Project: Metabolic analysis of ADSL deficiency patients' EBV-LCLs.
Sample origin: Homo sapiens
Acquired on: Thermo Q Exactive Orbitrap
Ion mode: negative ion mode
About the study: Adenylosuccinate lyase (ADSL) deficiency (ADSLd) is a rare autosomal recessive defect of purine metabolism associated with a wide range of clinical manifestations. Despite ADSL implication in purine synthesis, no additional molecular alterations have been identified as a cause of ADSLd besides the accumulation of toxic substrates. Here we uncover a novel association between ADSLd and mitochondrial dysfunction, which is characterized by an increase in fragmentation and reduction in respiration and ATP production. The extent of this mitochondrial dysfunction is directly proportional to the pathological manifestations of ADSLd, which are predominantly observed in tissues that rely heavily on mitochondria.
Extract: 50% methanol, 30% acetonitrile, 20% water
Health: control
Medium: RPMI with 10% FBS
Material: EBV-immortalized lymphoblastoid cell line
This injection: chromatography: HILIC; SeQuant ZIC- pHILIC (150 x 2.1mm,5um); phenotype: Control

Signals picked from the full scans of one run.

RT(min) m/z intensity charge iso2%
18.09 408.884 2.2e5 - -
18.09 780.759 2.2e5 - -
18.09 180.971 2.0e5 - -
18.09 769.773 1.9e5 - -
18.09 355.902 1.6e5 - -
18.09 418.858 1.2e5 - -
18.09 724.775 1.0e5 - -
18.09 91.988 1.0e5 - -
18.09 83.726 8.9e4 - -
18.11 468.856 9.2e5 - -
18.11 343.897 9.0e5 - -
18.11 253.927 8.8e5 - -
18.11 270.943 7.9e5 - -
18.11 227.948 7.3e5 - -
18.11 442.865 7.3e5 - -
18.11 310.935 7.1e5 - -
18.11 399.884 6.1e5 - -
18.11 376.907 5.9e5 - -
18.11 416.900 5.1e5 - -
18.11 128.981 3.9e5 - -
18.11 574.821 3.8e5 - -
18.11 82.974 3.1e5 - -
18.11 465.857 3.0e5 - -
18.11 760.753 2.8e5 - -
18.11 726.749 2.8e5 - -
18.11 297.915 2.7e5 - -
18.11 522.864 2.4e5 - -
18.11 441.890 2.4e5 - -
18.11 271.938 2.4e5 - -
18.11 489.854 1.3e5 - -
18.11 246.898 1.3e5 - -
18.13 162.966 6.0e5 - -
18.13 673.767 5.1e5 - -
18.13 291.896 4.8e5 - -
18.13 230.947 4.8e5 - -
18.13 620.784 4.5e5 - -
18.13 165.973 3.8e5 - -
18.13 567.802 3.8e5 - -
18.13 640.778 3.3e5 - -
18.13 211.953 2.5e5 - -
18.13 587.796 1.7e5 - -
18.13 125.981 1.2e5 - -
18.13 140.981 1.1e5 - -
18.13 715.754 1.0e5 - -
18.13 81.991 8.4e4 - -
18.15 102.990 6.8e5 - -
18.15 461.838 3.8e5 - -
18.15 668.765 3.4e5 - -
18.15 334.923 3.2e5 - -
18.15 439.856 3.2e5 - -
18.15 228.968 2.3e5 - -
18.15 144.970 2.1e5 - -
18.15 376.371 2.0e5 - -
18.15 451.878 1.9e5 - -
18.15 163.017 1.6e5 - -
18.15 428.864 9.8e4 - -
18.15 340.909 9.6e4 - -
18.15 101.014 9.1e4 - -
18.18 734.737 8.2e5 - -
18.18 397.864 6.8e5 - -
18.18 162.940 3.5e5 - -
18.18 693.764 3.4e5 - -
18.18 100.975 3.1e5 - -
18.18 584.808 3.0e5 - -
18.18 409.357 2.7e5 - -
18.18 545.820 2.5e5 - -
18.18 818.719 1.8e5 - -
18.18 484.833 1.6e5 - -
18.18 138.999 1.5e5 - -
18.20 606.790 4.6e5 - -
18.20 750.709 3.0e5 - -
18.20 356.375 2.6e5 - -
18.20 524.806 2.4e5 - -
18.20 196.936 1.5e5 - -
18.20 246.930 1.5e5 - -
18.22 383.857 6.0e5 - -
18.22 456.860 5.5e5 - -
18.22 302.891 3.9e5 - -
18.22 856.675 3.4e5 - -
18.22 312.895 3.3e5 - -
18.22 564.797 2.4e5 - -
18.22 269.901 2.3e5 - -
18.22 309.894 2.3e5 - -
18.22 378.866 2.2e5 - -
18.22 359.871 1.3e5 - -
18.22 286.917 1.3e5 - -
18.24 363.860 8.6e5 - -
18.24 328.889 8.6e5 - -
18.24 284.899 7.3e5 - -
18.24 644.745 6.9e5 - -
18.24 578.774 6.3e5 - -
18.24 478.843 3.7e5 - -
18.24 622.764 3.3e5 - -
18.24 344.853 1.5e5 - -
18.24 180.958 1.5e5 - -
18.24 405.850 1.4e5 - -
18.24 140.966 1.3e5 - -
18.24 600.781 1.2e5 - -
18.26 516.799 9.2e5 - -
18.26 410.835 7.2e5 - -
